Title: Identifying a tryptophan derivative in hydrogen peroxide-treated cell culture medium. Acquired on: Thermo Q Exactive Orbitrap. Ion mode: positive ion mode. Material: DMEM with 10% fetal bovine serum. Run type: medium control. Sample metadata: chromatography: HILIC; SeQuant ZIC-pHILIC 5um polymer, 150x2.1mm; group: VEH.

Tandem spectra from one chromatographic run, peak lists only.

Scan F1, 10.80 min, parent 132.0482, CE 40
90.055 [999]
87.056 [45]

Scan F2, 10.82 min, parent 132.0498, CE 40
90.055 [999]
87.056 [28]

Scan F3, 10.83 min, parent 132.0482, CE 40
90.055 [999]
87.056 [44]
114.066 [28]

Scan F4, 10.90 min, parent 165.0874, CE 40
118.079 [999]
165.088 [319]
89.068 [163]
100.056 [98]
102.071 [71]
60.057 [51]
88.060 [42]
87.053 [25]

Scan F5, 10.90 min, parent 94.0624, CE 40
94.063 [999]

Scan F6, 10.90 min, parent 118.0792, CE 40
118.079 [999]
89.068 [577]
100.056 [382]
60.057 [341]
100.112 [102]
55.972 [85]

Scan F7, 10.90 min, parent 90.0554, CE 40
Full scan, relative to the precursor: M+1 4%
62.656 [999]
69.199 [992]
59.975 [871]

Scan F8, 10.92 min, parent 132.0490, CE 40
90.055 [999]
87.056 [29]
114.067 [26]

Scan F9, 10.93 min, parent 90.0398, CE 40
72.081 [999]
79.911 [282]

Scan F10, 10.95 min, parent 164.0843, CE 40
117.074 [999]
117.083 [606]
164.087 [531]
118.079 [335]
149.166 [181]
54.057 [174]

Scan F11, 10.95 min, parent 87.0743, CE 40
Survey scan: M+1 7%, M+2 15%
87.074 [999]
59.060 [683]
56.547 [436]
65.892 [316]

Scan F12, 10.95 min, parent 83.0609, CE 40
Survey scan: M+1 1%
59.595 [999]
55.754 [986]
57.690 [901]

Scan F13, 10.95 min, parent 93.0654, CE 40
72.100 [999]
55.346 [992]
76.009 [946]
63.383 [813]

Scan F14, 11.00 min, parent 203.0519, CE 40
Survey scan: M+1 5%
129.139 [999]
112.112 [682]
203.052 [539]
84.081 [493]
58.066 [106]

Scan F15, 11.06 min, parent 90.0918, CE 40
72.081 [999]
90.092 [513]
70.066 [101]
85.913 [37]
65.919 [37]

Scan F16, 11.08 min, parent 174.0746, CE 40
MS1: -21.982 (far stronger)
156.064 [999]
157.049 [463]
157.080 [198]

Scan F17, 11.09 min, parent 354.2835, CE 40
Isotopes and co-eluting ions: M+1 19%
216.542 [999]
303.515 [330]
216.517 [257]
115.405 [180]
317.177 [153]
121.980 [146]
135.470 [146]
259.493 [138]
56.548 [132]

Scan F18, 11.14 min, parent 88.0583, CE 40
88.058 [999]
59.060 [713]
78.237 [58]
63.747 [50]

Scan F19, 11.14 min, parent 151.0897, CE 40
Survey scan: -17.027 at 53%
87.055 [999]
134.063 [924]
88.058 [197]
151.090 [92]
104.081 [70]
58.057 [62]
59.060 [42]
105.065 [27]

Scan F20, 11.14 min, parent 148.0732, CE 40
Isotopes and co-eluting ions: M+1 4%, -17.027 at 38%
85.042 [999]
131.047 [326]
88.358 [141]
56.548 [134]
82.392 [129]
138.374 [126]
62.658 [125]
51.244 [122]
88.317 [119]
67.480 [119]

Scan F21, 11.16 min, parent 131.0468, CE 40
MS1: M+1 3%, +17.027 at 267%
85.042 [999]
131.046 [118]
57.047 [53]

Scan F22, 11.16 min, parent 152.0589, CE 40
88.058 [999]
135.066 [765]
59.060 [91]
105.085 [65]
106.069 [28]

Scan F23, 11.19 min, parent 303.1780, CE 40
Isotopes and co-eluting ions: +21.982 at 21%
219.983 [999]
152.093 [317]
151.894 [235]
226.193 [234]
133.839 [218]
89.915 [198]

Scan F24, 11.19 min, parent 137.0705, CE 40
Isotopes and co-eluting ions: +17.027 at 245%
88.058 [999]
90.063 [592]
137.071 [416]
59.060 [142]
133.845 [66]
62.911 [58]
99.926 [54]
55.935 [52]

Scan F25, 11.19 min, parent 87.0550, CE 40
87.055 [999]
58.057 [427]
59.060 [215]
64.062 [91]
75.041 [84]

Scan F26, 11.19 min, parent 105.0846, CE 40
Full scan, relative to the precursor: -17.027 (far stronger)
88.058 [999]
59.060 [435]

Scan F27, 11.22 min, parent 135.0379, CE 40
88.058 [999]
59.060 [76]
89.042 [46]
106.069 [22]

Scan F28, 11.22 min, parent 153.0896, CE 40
88.058 [999]
135.067 [419]
106.069 [236]
89.056 [206]
136.062 [139]
59.060 [108]
136.073 [79]
89.064 [74]

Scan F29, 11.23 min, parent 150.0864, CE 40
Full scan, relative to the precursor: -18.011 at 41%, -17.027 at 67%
86.052 [999]
133.060 [746]
85.048 [93]
87.055 [76]
150.087 [75]
58.057 [75]
103.078 [64]
104.062 [48]
132.056 [37]
85.043 [36]

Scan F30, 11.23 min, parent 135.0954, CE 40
88.058 [999]
59.060 [86]
89.042 [49]
106.069 [24]
